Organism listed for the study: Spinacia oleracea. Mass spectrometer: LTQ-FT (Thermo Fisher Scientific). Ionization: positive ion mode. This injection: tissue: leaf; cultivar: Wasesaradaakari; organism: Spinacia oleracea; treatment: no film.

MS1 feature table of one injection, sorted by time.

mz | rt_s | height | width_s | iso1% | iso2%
541.617 | 1823 | 1.2e4 | 11 | - | -
541.282 | 1825 | 2.4e4 | 46 | - | -
643.277 | 1825 | 1.0e4 | 9 | - | -
368.567 | 1829 | 7.7e3 | 26 | - | -
669.146 | 1831 | 2.5e4 | 11 | - | -
378.030 | 1831 | 7.8e3 | 20 | - | -
236.184 | 1834 | 2.5e4 | 30 | - | -
552.833 | 1834 | 1.6e4 | 63 | - | -
614.249 | 1834 | 1.2e4 | 13 | - | -
789.740 | 1834 | 1.1e4 | 13 | - | -
552.826 | 1834 | 9.6e3 | 15 | - | -
460.690 | 1834 | 8.0e3 | 24 | - | -
368.558 | 1834 | 7.4e3 | 22 | - | -
1145.541 | 1842 | 2.7e4 | 9 | 58 | -
394.883 | 1849 | 1.2e4 | 54 | - | -
818.910 | 1851 | 9.8e3 | 11 | - | -
368.570 | 1851 | 9.0e3 | 13 | - | -
614.272 | 1853 | 2.0e4 | 41 | - | -
502.588 | 1853 | 1.3e4 | 53 | - | -
460.708 | 1853 | 1.2e4 | 33 | - | -
541.282 | 1855 | 2.1e4 | 17 | - | -
309.998 | 1857 | 1.6e4 | 65 | - | -
308.001 | 1857 | 1.5e4 | 30 | - | -
368.564 | 1858 | 7.3e3 | 11 | - | -
691.052 | 1860 | 1.8e4 | 26 | - | -
1105.661 | 1860 | 1.0e4 | 19 | - | -
460.700 | 1860 | 7.7e3 | 39 | - | -
1105.622 | 1866 | 1.0e4 | 21 | - | -
614.239 | 1868 | 9.7e3 | 23 | - | -
653.152 | 1870 | 3.1e4 | 9 | 34 | -
729.278 | 1870 | 9.5e3 | 7 | - | -
1241.448 | 1872 | 1.5e4 | 20 | - | -
308.001 | 1874 | 1.3e4 | 15 | - | -
1382.017 | 1874 | 1.2e4 | 32 | - | -
394.876 | 1874 | 1.1e4 | 35 | - | -
921.357 | 1874 | 1.1e4 | 28 | - | -
502.568 | 1874 | 1.0e4 | 17 | - | -
793.387 | 1875 | 2.2e4 | 9 | 45 | -
614.253 | 1875 | 1.9e4 | 41 | - | -
789.751 | 1875 | 1.7e4 | 36 | - | -
502.576 | 1875 | 1.2e4 | 54 | - | -
828.425 | 1875 | 1.2e4 | 7 | - | -
460.695 | 1875 | 1.2e4 | 11 | - | -
1105.639 | 1875 | 1.1e4 | 20 | - | -
425.260 | 1875 | 1.1e4 | 67 | - | -
992.914 | 1875 | 1.1e4 | 18 | - | -
368.558 | 1875 | 7.3e3 | 37 | - | -
827.632 | 1877 | 2.1e4 | 20 | - | -
827.798 | 1877 | 1.6e4 | 9 | - | -
1240.697 | 1877 | 1.6e4 | 18 | 154 | -
269.800 | 1877 | 7.5e3 | 48 | - | -
359.735 | 1877 | 7.2e3 | 112 | - | -
828.134 | 1879 | 9.1e3 | 26 | - | -
359.732 | 1879 | 7.3e3 | 71 | - | -
1240.947 | 1881 | 2.2e4 | 15 | 21 | -
1382.053 | 1883 | 1.3e4 | 13 | - | -
993.113 | 1883 | 8.3e3 | 20 | - | -
827.465 | 1884 | 1.7e4 | 18 | 72 | -
309.998 | 1884 | 1.3e4 | 17 | - | -
460.688 | 1884 | 1.1e4 | 24 | - | -
661.288 | 1886 | 2.7e4 | 13 | 43 | -
308.001 | 1886 | 1.2e4 | 11 | - | -
425.266 | 1886 | 9.9e3 | 17 | - | -
249.206 | 1886 | 8.0e3 | 22 | - | -
376.033 | 1886 | 7.5e3 | 58 | - | -
350.117 | 1888 | 3.0e4 | 26 | - | -
691.049 | 1888 | 1.8e4 | 15 | - | -
502.586 | 1888 | 1.1e4 | 17 | - | -
368.565 | 1888 | 7.2e3 | 13 | - | -
921.358 | 1894 | 1.1e4 | 7 | - | -
691.008 | 1894 | 9.6e3 | 11 | - | -
541.275 | 1894 | 7.6e3 | 11 | - | -
614.245 | 1896 | 1.4e4 | 15 | - | -
381.036 | 1896 | 1.3e4 | 58 | - | -
382.030 | 1896 | 9.4e3 | 178 | - | -
394.873 | 1896 | 9.2e3 | 9 | - | -
470.358 | 1896 | 8.7e3 | 58 | - | -
541.282 | 1897 | 2.4e4 | 41 | - | -
394.885 | 1899 | 9.9e3 | 48 | - | -
378.030 | 1899 | 7.7e3 | 17 | - | -
691.040 | 1901 | 1.8e4 | 6 | - | -
309.998 | 1901 | 1.5e4 | 9 | - | -
747.289 | 1905 | 1.9e4 | 13 | 39 | -
729.278 | 1905 | 1.0e4 | 11 | - | -
539.601 | 1905 | 7.5e3 | 91 | - | -
552.858 | 1907 | 1.7e4 | 19 | - | -
308.001 | 1907 | 1.4e4 | 23 | - | -
394.901 | 1907 | 1.3e4 | 20 | - | -
425.278 | 1907 | 1.2e4 | 19 | - | -
502.600 | 1907 | 1.2e4 | 13 | - | -
460.717 | 1907 | 1.2e4 | 19 | - | -
368.574 | 1907 | 9.6e3 | 24 | - | -
1141.660 | 1907 | 7.5e3 | 33 | - | -
236.184 | 1909 | 2.2e4 | 26 | 15 | -
789.751 | 1909 | 1.2e4 | 31 | - | -
350.117 | 1910 | 2.9e4 | 11 | - | -
614.286 | 1912 | 2.0e4 | 19 | - | -
541.282 | 1914 | 2.1e4 | 15 | - | -
350.117 | 1918 | 2.8e4 | 15 | - | -
609.266 | 1918 | 1.9e4 | 966 | - | -
394.887 | 1918 | 9.4e3 | 24 | - | -
425.262 | 1918 | 8.9e3 | 11 | - | -
541.617 | 1920 | 7.6e3 | 11 | - | -
789.776 | 1924 | 1.6e4 | 14 | - | -
713.172 | 1924 | 1.4e4 | 10 | - | -
425.272 | 1924 | 1.1e4 | 35 | - | -
803.260 | 1927 | 2.1e4 | 14 | 74 | -
1339.101 | 1927 | 1.6e4 | 20 | - | -
1004.280 | 1927 | 1.1e4 | 20 | - | -
1004.029 | 1927 | 1.0e4 | 18 | 88 | -
1339.434 | 1927 | 9.9e3 | 22 | - | -
1338.097 | 1927 | 9.5e3 | 16 | - | -
614.273 | 1930 | 1.9e4 | 37 | - | -
308.001 | 1930 | 1.3e4 | 12 | 17 | -
803.633 | 1930 | 7.7e3 | 16 | - | -
804.063 | 1932 | 2.5e4 | 14 | - | -
552.847 | 1932 | 1.7e4 | 29 | - | -
502.589 | 1932 | 1.3e4 | 37 | - | -
921.395 | 1932 | 1.3e4 | 42 | - | -
1382.070 | 1932 | 1.2e4 | 42 | - | -
1105.665 | 1932 | 1.1e4 | 60 | - | -
382.030 | 1932 | 8.7e3 | 46 | - | -
378.030 | 1932 | 7.9e3 | 94 | - | -
691.049 | 1933 | 2.1e4 | 25 | - | -
1338.767 | 1933 | 2.0e4 | 18 | - | -
789.765 | 1933 | 1.8e4 | 33 | - | -
502.583 | 1933 | 1.4e4 | 20 | - | -
394.890 | 1933 | 1.3e4 | 22 | - | -
425.267 | 1933 | 1.3e4 | 28 | - | -
460.704 | 1933 | 1.2e4 | 31 | - | -
368.564 | 1933 | 1.0e4 | 51 | - | -
350.117 | 1935 | 2.7e4 | 10 | - | -
1338.432 | 1935 | 1.9e4 | 18 | - | -
309.998 | 1935 | 1.4e4 | 37 | - | -
552.839 | 1937 | 1.7e4 | 25 | - | -
308.001 | 1937 | 1.6e4 | 16 | - | -
541.614 | 1937 | 8.4e3 | 25 | - | -
614.263 | 1939 | 2.0e4 | 29 | - | -
683.162 | 1939 | 1.1e4 | 8 | - | -
381.036 | 1941 | 1.2e4 | 29 | - | -
460.709 | 1941 | 9.6e3 | 33 | - | -
236.184 | 1943 | 2.8e4 | 46 | 7 | -
944.487 | 1945 | 1.2e4 | 8 | - | -
368.567 | 1945 | 9.3e3 | 27 | - | -
614.252 | 1947 | 1.6e4 | 12 | - | -
810.889 | 1947 | 1.4e4 | 436 | - | -
927.460 | 1947 | 1.4e4 | 10 | 60 | -
795.418 | 1947 | 1.3e4 | 10 | 48 | -
460.696 | 1947 | 1.0e4 | 10 | - | -
350.117 | 1949 | 2.9e4 | 14 | 23 | -
309.998 | 1951 | 1.4e4 | 11 | - | -
691.071 | 1955 | 2.0e4 | 11 | - | -
614.287 | 1955 | 1.9e4 | 11 | - | -
552.861 | 1955 | 1.6e4 | 13 | - | -
394.902 | 1955 | 1.4e4 | 13 | - | -
502.601 | 1955 | 1.3e4 | 13 | - | -
425.277 | 1955 | 1.2e4 | 20 | - | -
460.713 | 1955 | 1.1e4 | 18 | - | -
921.416 | 1955 | 1.1e4 | 15 | - | -
368.574 | 1955 | 9.7e3 | 15 | - | -
350.117 | 1957 | 2.8e4 | 27 | - | -
308.001 | 1957 | 1.5e4 | 17 | - | -
812.417 | 1958 | 1.8e4 | 13 | - | -
552.853 | 1958 | 1.2e4 | 22 | - | -
394.896 | 1958 | 9.8e3 | 16 | - | -
382.030 | 1958 | 7.8e3 | 9 | - | -
460.699 | 1960 | 1.1e4 | 18 | - | -
1105.650 | 1962 | 9.7e3 | 13 | - | -
502.594 | 1962 | 9.6e3 | 22 | - | -
1382.073 | 1964 | 1.0e4 | 25 | - | -
541.282 | 1966 | 2.2e4 | 57 | - | -
691.046 | 1966 | 2.0e4 | 14 | - | -
309.998 | 1966 | 1.3e4 | 14 | - | -
394.889 | 1966 | 1.0e4 | 18 | - | -
797.434 | 1968 | 2.6e4 | 11 | 46 | -
1393.277 | 1968 | 1.7e4 | 7 | 73 | -
1305.417 | 1968 | 8.1e3 | 11 | 79 | -
665.391 | 1969 | 7.3e3 | 9 | - | -
691.027 | 1971 | 2.0e4 | 16 | - | -
614.247 | 1971 | 1.9e4 | 14 | - | -
789.742 | 1971 | 1.5e4 | 16 | - | -
921.359 | 1971 | 1.1e4 | 11 | - | -
236.184 | 1973 | 2.3e4 | 26 | - | -
552.822 | 1973 | 1.6e4 | 35 | - | -
394.878 | 1973 | 1.1e4 | 9 | - | -
502.568 | 1973 | 1.1e4 | 22 | - | -
368.548 | 1973 | 8.2e3 | 37 | - | -
614.225 | 1975 | 9.4e3 | 7 | - | -
691.036 | 1982 | 1.8e4 | 17 | - | -
614.256 | 1982 | 1.8e4 | 15 | - | -
502.573 | 1982 | 1.1e4 | 26 | - | -
460.693 | 1982 | 1.0e4 | 34 | - | -
921.374 | 1982 | 1.0e4 | 13 | - | -
614.238 | 1984 | 1.9e4 | 24 | - | -
487.291 | 1984 | 1.7e4 | 9 | - | -
552.810 | 1984 | 1.6e4 | 19 | - | -
469.280 | 1984 | 1.1e4 | 11 | - | -
382.030 | 1984 | 1.1e4 | 49 | - | -
502.558 | 1984 | 1.1e4 | 32 | - | -
460.680 | 1984 | 1.0e4 | 24 | - | -
671.326 | 1984 | 9.1e3 | 11 | - | -
1257.618 | 1984 | 7.8e3 | 8 | 98 | -
667.131 | 1986 | 2.2e4 | 9 | 35 | -
425.242 | 1986 | 9.1e3 | 19 | - | -
691.018 | 1988 | 2.0e4 | 19 | - | -
394.868 | 1988 | 8.2e3 | 13 | - | -
789.738 | 1990 | 1.4e4 | 31 | - | -
309.998 | 1990 | 1.4e4 | 46 | 20 | -
381.036 | 1990 | 1.3e4 | 169 | - | -
394.872 | 1990 | 1.1e4 | 19 | - | -
460.687 | 1990 | 1.1e4 | 39 | - | -
425.247 | 1990 | 9.9e3 | 24 | - | -
470.358 | 1990 | 8.5e3 | 89 | - | -
659.273 | 1993 | 2.1e4 | 11 | 39 | -
643.277 | 1993 | 1.7e4 | 9 | 42 | -
784.587 | 1993 | 1.0e4 | 69 | - | -
394.880 | 1997 | 9.4e3 | 26 | - | -
425.254 | 1997 | 9.0e3 | 41 | - | -
308.001 | 2003 | 1.2e4 | 13 | - | -
394.884 | 2003 | 9.9e3 | 9 | - | -
236.184 | 2005 | 2.3e4 | 33 | - | -
745.273 | 2005 | 1.3e4 | 11 | 52 | -
729.279 | 2005 | 1.1e4 | 7 | - | -
681.146 | 2008 | 2.4e4 | 9 | 41 | -
394.891 | 2008 | 1.2e4 | 20 | - | -
610.270 | 2008 | 8.6e3 | 361 | - | -
691.040 | 2010 | 2.0e4 | 28 | - | -
614.260 | 2010 | 1.8e4 | 22 | - | -
789.756 | 2010 | 1.4e4 | 20 | - | -
394.883 | 2010 | 1.1e4 | 13 | - | -
460.696 | 2010 | 1.0e4 | 22 | - | -
368.560 | 2010 | 7.4e3 | 11 | - | -
611.288 | 2014 | 2.6e4 | 465 | - | -
469.354 | 2015 | 2.7e4 | 430 | - | -
394.879 | 2015 | 1.1e4 | 7 | - | -
1125.688 | 2017 | 2.0e4 | 94 | 26 | -
507.273 | 2017 | 1.8e4 | 31 | 27 | -
1382.041 | 2017 | 1.1e4 | 13 | - | -
502.589 | 2017 | 1.0e4 | 19 | - | -
502.578 | 2019 | 1.1e4 | 17 | - | -
1105.647 | 2019 | 9.7e3 | 22 | - | -
378.030 | 2019 | 8.0e3 | 19 | - | -
308.001 | 2021 | 1.3e4 | 17 | - | -
487.291 | 2021 | 1.1e4 | 8 | - | -
614.279 | 2023 | 2.0e4 | 17 | - | -
789.780 | 2023 | 1.6e4 | 20 | - | -
394.900 | 2023 | 1.3e4 | 21 | - | -
541.616 | 2023 | 1.2e4 | 52 | - | -
691.075 | 2025 | 1.8e4 | 21 | - | -
614.290 | 2025 | 1.7e4 | 17 | - | -
309.998 | 2025 | 1.4e4 | 19 | - | -
425.278 | 2025 | 1.2e4 | 11 | - | -
502.599 | 2025 | 1.1e4 | 11 | - | -
394.904 | 2025 | 1.1e4 | 17 | - | -
460.715 | 2025 | 1.1e4 | 17 | - | -
1382.097 | 2025 | 1.0e4 | 17 | - | -
236.184 | 2027 | 2.4e4 | 13 | - | -
614.304 | 2027 | 1.4e4 | 6 | - | -
382.030 | 2027 | 8.1e3 | 19 | - | -
425.290 | 2027 | 7.8e3 | 7 | - | -
552.863 | 2030 | 1.5e4 | 19 | - | -
789.800 | 2030 | 1.0e4 | 13 | - | -
1105.701 | 2030 | 8.3e3 | 11 | - | -
308.001 | 2034 | 1.5e4 | 6 | - | -
378.030 | 2034 | 7.3e3 | 20 | - | -
665.391 | 2036 | 1.4e4 | 9 | 29 | -
541.617 | 2036 | 1.3e4 | 13 | - | -
460.708 | 2036 | 9.7e3 | 13 | - | -
921.384 | 2040 | 9.2e3 | 13 | - | -
350.117 | 2042 | 2.5e4 | 24 | - | -
552.837 | 2042 | 1.3e4 | 6 | - | -
821.418 | 2045 | 1.3e4 | 9 | 48 | -
856.455 | 2045 | 7.2e3 | 7 | - | -
691.038 | 2047 | 1.8e4 | 18 | - | -
394.880 | 2047 | 1.1e4 | 13 | - | -
502.572 | 2047 | 1.1e4 | 11 | - | -
460.692 | 2047 | 1.1e4 | 11 | - | -
470.358 | 2047 | 9.3e3 | 56 | - | -
368.555 | 2047 | 7.9e3 | 17 | - | -
236.184 | 2049 | 2.6e4 | 19 | - | -
309.998 | 2049 | 2.0e4 | 33 | - | -
552.828 | 2049 | 1.4e4 | 11 | - | -
789.742 | 2049 | 1.2e4 | 15 | - | -
552.842 | 2053 | 1.6e4 | 18 | - | -
789.756 | 2053 | 1.5e4 | 43 | - | -
298.274 | 2053 | 1.2e4 | 7 | - | -
425.265 | 2053 | 1.2e4 | 9 | - | -
394.889 | 2053 | 1.1e4 | 17 | - | -
368.562 | 2053 | 7.8e3 | 26 | - | -
614.266 | 2055 | 1.8e4 | 49 | - | -
361.092 | 2055 | 1.7e4 | 11 | - | -
345.061 | 2055 | 1.3e4 | 13 | - | -
394.895 | 2055 | 1.1e4 | 33 | - | -
930.509 | 2058 | 1.4e4 | 7 | 44 | -
308.001 | 2058 | 1.4e4 | 26 | - | -
795.418 | 2060 | 2.5e4 | 9 | 47 | -
1276.673 | 2060 | 2.2e4 | 11 | 162 | -
691.059 | 2060 | 1.9e4 | 11 | - | -
552.850 | 2060 | 1.7e4 | 9 | - | -
812.444 | 2060 | 1.2e4 | 7 | - | -
1105.665 | 2060 | 1.2e4 | 59 | - | -
921.402 | 2060 | 1.1e4 | 22 | - | -
394.896 | 2060 | 1.1e4 | 19 | - | -
425.272 | 2060 | 9.9e3 | 15 | - | -
691.067 | 2062 | 1.9e4 | 7 | - | -
552.856 | 2062 | 1.6e4 | 7 | - | -
789.780 | 2062 | 1.5e4 | 11 | - | -
425.276 | 2062 | 1.3e4 | 9 | - | -
394.900 | 2062 | 1.2e4 | 9 | - | -
1276.423 | 2062 | 1.2e4 | 9 | - | -
502.598 | 2062 | 1.2e4 | 13 | - | -
376.033 | 2064 | 7.2e3 | 22 | - | -
236.184 | 2066 | 2.2e4 | 15 | 16 | -
781.439 | 2066 | 1.8e4 | 15 | 40 | -
448.247 | 2066 | 1.4e4 | 9 | - | -
812.420 | 2066 | 1.3e4 | 123 | - | -
649.396 | 2066 | 7.7e3 | 15 | - | -
394.884 | 2068 | 1.2e4 | 23 | - | -
425.260 | 2068 | 1.1e4 | 27 | - | -
460.697 | 2068 | 1.0e4 | 27 | - | -
368.559 | 2068 | 8.1e3 | 11 | - | -
308.001 | 2069 | 1.3e4 | 17 | - | -
394.886 | 2069 | 1.1e4 | 29 | - | -
599.411 | 2069 | 9.6e3 | 45 | 47 | -
614.257 | 2071 | 1.8e4 | 21 | - | -
552.834 | 2071 | 1.5e4 | 23 | - | -
309.998 | 2073 | 1.2e4 | 17 | - | -
839.372 | 2075 | 2.6e4 | 37 | 44 | -
1382.045 | 2077 | 1.0e4 | 39 | - | -
691.042 | 2079 | 1.8e4 | 21 | - | -
425.266 | 2079 | 1.1e4 | 8 | - | -
460.705 | 2079 | 9.6e3 | 15 | - | -
651.136 | 2081 | 1.4e4 | 12 | - | -
842.419 | 2083 | 2.5e4 | 31 | 45 | 15
839.430 | 2083 | 2.1e4 | 10 | 47 | -
921.391 | 2083 | 1.2e4 | 31 | - | -
394.895 | 2083 | 1.2e4 | 25 | - | -
502.590 | 2083 | 1.1e4 | 12 | - | -
856.456 | 2083 | 7.6e3 | 14 | - | -
825.362 | 2085 | 7.3e3 | 29 | 46 | -
236.184 | 2089 | 2.1e4 | 10 | - | -
309.998 | 2089 | 1.3e4 | 20 | - | -
502.584 | 2089 | 1.0e4 | 18 | - | -
711.157 | 2091 | 9.6e3 | 12 | 38 | -
394.908 | 2093 | 9.8e3 | 12 | - | -
1105.705 | 2093 | 9.3e3 | 8 | - | -
541.616 | 2093 | 8.4e3 | 22 | 58 | -
425.285 | 2093 | 8.3e3 | 12 | - | -
614.278 | 2095 | 1.8e4 | 18 | - | -
368.567 | 2095 | 8.0e3 | 50 | - | -
539.597 | 2095 | 7.7e3 | 41 | - | -
1237.691 | 2097 | 2.0e4 | 12 | 243 | -
394.877 | 2097 | 9.9e3 | 10 | - | -
541.282 | 2099 | 2.6e4 | 198 | - | -
502.583 | 2099 | 1.0e4 | 10 | - | -
552.840 | 2101 | 1.5e4 | 12 | - | -
308.001 | 2101 | 1.4e4 | 21 | - | -
309.998 | 2101 | 1.3e4 | 12 | - | -
378.030 | 2101 | 8.7e3 | 73 | - | -
681.146 | 2106 | 2.8e4 | 12 | 34 | -
394.880 | 2106 | 1.2e4 | 12 | - | -
552.863 | 2108 | 1.0e4 | 12 | - | -
614.287 | 2110 | 1.6e4 | 8 | - | -
789.790 | 2110 | 1.3e4 | 12 | - | -
502.598 | 2110 | 1.1e4 | 14 | - | -
425.276 | 2110 | 9.5e3 | 25 | - | -
552.856 | 2112 | 1.5e4 | 15 | - | -
921.410 | 2112 | 1.1e4 | 8 | - | -
460.713 | 2112 | 1.0e4 | 49 | - | -
691.033 | 2118 | 1.9e4 | 25 | - | -
614.257 | 2118 | 1.6e4 | 9 | - | -
552.831 | 2118 | 1.6e4 | 25 | - | -
789.749 | 2118 | 1.4e4 | 13 | - | -
308.001 | 2118 | 1.4e4 | 12 | - | -
460.697 | 2118 | 1.0e4 | 11 | - | -
368.559 | 2118 | 7.9e3 | 11 | - | -
552.839 | 2120 | 1.4e4 | 9 | - | -
394.889 | 2120 | 8.5e3 | 11 | - | -
236.184 | 2122 | 2.6e4 | 43 | - | -
614.268 | 2122 | 1.7e4 | 11 | - | -
1105.655 | 2122 | 1.0e4 | 11 | - | -
502.582 | 2122 | 9.4e3 | 17 | - | -
552.848 | 2124 | 1.5e4 | 17 | - | -
425.271 | 2124 | 1.2e4 | 33 | - | -
541.612 | 2124 | 7.8e3 | 15 | - | -
745.559 | 2126 | 8.7e3 | 80 | - | -
490.294 | 2127 | 1.7e4 | 9 | 37 | -
614.279 | 2127 | 1.7e4 | 30 | - | -
691.063 | 2127 | 1.7e4 | 24 | - | -
617.421 | 2127 | 1.4e4 | 11 | 35 | -
394.897 | 2127 | 1.2e4 | 39 | - | -
502.594 | 2127 | 1.1e4 | 30 | - | -
1105.681 | 2129 | 1.0e4 | 24 | - | -
309.998 | 2131 | 1.8e4 | 26 | - | -
786.571 | 2131 | 1.3e4 | 9 | - | -
308.001 | 2133 | 1.5e4 | 18 | 22 | -
614.254 | 2135 | 1.3e4 | 9 | - | -
789.748 | 2135 | 1.2e4 | 7 | - | -
394.883 | 2135 | 8.4e3 | 7 | - | -
350.117 | 2138 | 3.0e4 | 147 | - | -
